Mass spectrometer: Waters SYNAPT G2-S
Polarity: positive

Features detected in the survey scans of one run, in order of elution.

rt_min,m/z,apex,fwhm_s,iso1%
14.25,739.470,2.2e3,14,-
14.25,547.470,1.9e3,25,-
14.25,770.602,1.9e3,23,-
14.25,647.487,1.9e3,22,-
14.25,784.512,1.8e3,14,-
14.25,565.564,1.8e3,22,-
14.25,390.276,1.8e3,31,-
14.25,583.393,1.8e3,24,-
14.25,747.551,1.6e3,16,-
14.25,779.543,1.6e3,7,-
14.25,866.536,1.6e3,10,-
14.25,606.459,1.6e3,19,-
14.27,807.568,6.2e3,24,-
14.27,601.516,4.9e3,34,-
14.27,795.512,3.8e3,6,-
14.27,738.504,3.4e3,20,50
14.27,714.535,3.3e3,10,46
14.27,603.525,3.2e3,24,-
14.27,830.571,3.0e3,9,-
14.27,469.327,3.0e3,23,-
14.27,774.550,2.8e3,8,62
14.27,535.346,2.8e3,14,-
14.27,453.160,2.7e3,10,-
14.27,747.561,2.5e3,12,-
14.27,629.507,2.3e3,4,-
14.27,645.501,2.2e3,6,-
14.27,689.473,2.2e3,6,-
14.27,553.379,2.0e3,16,-
14.27,670.559,1.8e3,23,-
14.27,664.454,1.7e3,31,-
14.27,349.059,1.7e3,87,-
14.27,374.189,1.6e3,27,-
14.29,585.354,5.9e3,9,34
14.29,788.514,5.1e3,20,-
14.29,728.573,5.0e3,23,-
14.29,757.546,5.0e3,5,-
14.29,846.538,4.1e3,23,-
14.29,726.534,3.8e3,18,-
14.29,615.452,3.7e3,8,63
14.29,367.281,3.6e3,4,-
